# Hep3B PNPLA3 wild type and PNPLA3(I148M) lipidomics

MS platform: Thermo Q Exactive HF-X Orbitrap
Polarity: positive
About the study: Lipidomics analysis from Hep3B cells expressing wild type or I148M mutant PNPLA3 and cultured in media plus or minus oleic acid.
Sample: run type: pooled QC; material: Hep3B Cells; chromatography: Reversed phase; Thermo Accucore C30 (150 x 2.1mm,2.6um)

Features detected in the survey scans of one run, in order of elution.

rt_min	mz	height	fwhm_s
6.22	699.6032	1.4e6	20
6.24	571.4607	8.4e5	285
6.27	704.6339	1.6e6	17
6.27	367.3357	1.0e6	8
6.27	926.6878	6.5e5	7
6.28	725.6874	1.7e6	24
6.36	401.3411	8.4e5	7
6.41	702.2136	4.4e6	5
6.41	729.2243	1.5e6	5
6.41	955.7088	6.8e5	8
6.46	790.5885	7.1e5	98
6.47	702.5362	1.4e6	302
6.52	700.6065	8.3e5	78
6.54	745.6562	7.4e6	53
6.54	723.6005	7.3e6	79
6.54	746.6709	3.4e6	7
6.54	658.5097	2.0e6	261
6.55	526.4311	2.4e6	308
6.55	614.4835	2.3e6	308
6.55	482.4048	1.8e6	303
6.55	739.5732	1.2e6	78
6.55	290.2838	6.7e5	7
6.55	703.5394	6.1e5	250
6.55	984.7293	5.9e5	7
6.57	703.6279	4.8e6	78
6.57	570.4572	2.5e6	419
6.57	683.6566	1.2e6	75
6.57	726.6909	7.4e5	36
6.57	662.4972	6.8e5	7
6.57	759.6718	6.4e5	93
6.63	312.3257	1.2e6	8
6.64	725.6873	1.5e6	37
6.67	1014.2520	6.0e5	7
6.75	746.6687	2.7e6	5
6.75	494.3602	1.4e6	7
6.80	519.4883	6.6e5	10
6.86	701.1922	5.8e5	7
6.92	538.4233	9.7e5	15
6.99	217.1045	6.0e5	101
7.04	463.3531	1.2e6	27
7.04	859.6055	9.0e5	20
7.07	441.2973	4.7e6	37
7.07	746.6702	2.9e6	24
7.07	464.3732	1.7e6	35
7.07	457.2712	1.5e6	25
7.07	482.3239	9.8e5	36
7.08	419.3152	4.3e6	39
7.08	760.6935	7.7e5	24
7.11	683.6080	2.2e6	76
7.13	682.6534	4.9e6	75
7.13	665.5974	2.5e6	71
7.13	699.6032	1.7e6	77
7.13	729.6500	1.4e6	31
7.13	312.3257	5.9e5	8
7.16	718.6457	1.5e6	75
7.16	352.2455	6.4e5	9
7.28	338.3414	4.3e6	10
7.28	360.3233	2.0e6	8
7.28	492.4023	1.1e6	11
7.28	470.4201	1.1e6	11
7.28	675.6760	7.2e5	6
7.35	647.5117	5.9e5	12
7.40	297.2785	1.3e6	7
7.40	519.4881	6.9e5	9
7.43	344.2945	1.4e6	7
7.45	776.2317	2.8e6	5
7.45	803.2426	1.4e6	5
7.51	867.5165	2.8e6	6
7.51	889.4983	1.6e6	6
7.51	747.6777	1.5e6	17
7.51	729.6500	9.4e5	34
7.51	760.6915	6.6e5	14
7.55	745.6562	6.7e6	34
7.55	606.4490	1.6e6	13
7.60	564.4021	8.8e5	7
7.61	673.5277	1.9e6	13
7.61	810.5272	1.5e6	13
7.61	311.2578	7.8e5	15
7.66	814.5588	7.3e5	15
7.67	650.4752	1.3e6	17
7.72	580.4336	7.7e5	12
7.75	538.3865	8.7e5	6
7.75	860.5433	8.1e5	6
7.88	886.5592	1.0e6	6
7.92	836.5435	1.5e6	8
7.92	337.2734	6.0e5	8
8.14	661.5275	1.3e6	13
8.17	686.1819	5.5e5	10
8.19	547.5195	1.6e6	9
8.26	822.5641	8.0e5	14
8.28	798.5637	2.3e6	19
8.29	886.5588	1.5e6	6
8.32	626.2152	6.1e5	9
8.35	824.5793	8.7e5	34
8.37	852.5534	1.0e6	12
8.37	677.4945	7.0e5	27
8.38	812.5433	8.0e5	9
8.41	676.4909	1.5e6	44
8.41	776.5779	1.3e6	15
8.41	719.5699	8.9e5	16
8.43	664.4906	6.8e5	14
8.49	687.5431	9.2e5	22
8.53	774.5038	6.8e5	12
8.55	877.2615	1.0e6	5
8.56	850.2506	2.9e6	5
8.61	717.5538	2.6e6	9
8.61	469.3649	1.1e6	7
8.61	271.1514	7.7e5	168
8.61	448.3905	6.9e5	8
8.63	429.3724	1.7e6	7
8.63	430.3791	1.3e6	7
8.64	710.4750	1.6e6	7
8.64	679.5746	1.4e6	22
8.67	431.3516	5.9e5	7
8.72	747.6781	7.2e5	14
8.72	640.5852	6.0e5	24
8.73	828.5532	1.7e6	13
8.76	313.2734	2.3e6	7
8.76	566.4540	2.2e6	19
8.76	795.5162	1.3e6	6
8.76	637.6238	1.2e6	25
8.76	817.4981	8.4e5	7
8.78	812.5430	5.0e6	6
8.79	498.4512	9.4e5	8
8.79	520.4334	8.7e5	7
8.81	1022.6619	6.6e5	9
8.81	595.4718	6.4e5	7
8.81	758.4723	5.6e5	8
8.82	658.5958	2.6e6	25
8.82	874.5434	1.5e6	5
8.82	674.6190	9.4e5	24
8.84	597.4876	1.3e6	5
8.87	657.5923	5.6e6	24
8.87	639.5818	1.3e6	24
8.87	738.5305	6.8e5	9
8.87	285.2421	6.0e5	14
8.90	854.5689	1.8e6	12
8.90	801.5224	1.1e6	17
8.94	843.5137	6.5e6	10
8.94	702.5061	4.0e6	18
8.94	803.5208	2.2e6	9
8.94	750.5637	1.8e6	10
8.94	722.5327	1.3e6	13
8.94	712.5269	9.9e5	10
8.94	865.4955	9.5e5	12
8.94	859.4810	9.1e5	11
8.94	649.5186	7.3e5	6
8.94	1659.0850	6.6e5	6
8.94	726.5057	6.3e5	15
8.96	697.5248	5.9e6	7
8.96	900.5587	3.1e6	6
8.96	623.5026	2.2e6	6
8.96	878.5687	1.8e6	9
8.96	883.5324	7.6e5	6
8.96	713.4973	5.6e5	9
9.00	782.4961	1.8e6	9
9.04	352.2454	6.2e5	23
9.08	746.6608	1.6e6	18
9.08	639.5822	1.1e6	30
9.09	657.5921	4.8e6	26
9.09	311.2576	3.2e6	17
9.09	747.5165	1.9e6	16
9.09	674.6194	6.4e5	21
9.11	765.5469	1.8e6	17
9.11	679.5764	1.1e6	15
9.11	769.4986	9.9e5	7
9.11	776.5766	9.1e5	19
9.11	772.5480	7.6e5	13
9.13	808.5121	1.0e6	9
9.14	800.5189	2.1e6	13
9.17	706.4795	8.9e5	7
9.19	690.5054	1.7e6	17
9.19	1153.7190	8.0e5	6
9.20	716.4626	1.1e6	14
9.20	637.6241	1.0e6	24
9.22	764.5435	4.2e6	17
9.22	739.5139	1.1e6	12
9.22	864.5739	9.4e5	9
9.22	290.2687	5.6e5	234
9.23	751.5680	7.0e5	11
9.25	814.5584	2.5e6	8
9.25	361.2732	1.1e6	7
9.25	797.5305	9.4e5	6
9.25	800.5784	7.3e5	18
9.26	595.4720	6.0e5	7
9.26	663.6394	5.6e5	46
9.29	659.5124	8.0e5	29
9.31	824.5806	1.2e6	19
9.32	854.5684	7.2e6	13
9.32	634.4795	9.7e5	14
9.34	1010.6614	7.4e5	6
9.35	840.5735	2.7e6	10
9.35	387.2888	1.6e6	6
9.35	823.5456	6.8e5	6
9.40	704.4643	1.2e6	19
9.41	716.5205	2.2e6	52
9.41	743.4799	7.5e5	22
9.41	708.5327	7.0e5	19
9.43	623.5024	6.3e6	5
9.43	790.5574	5.6e6	8
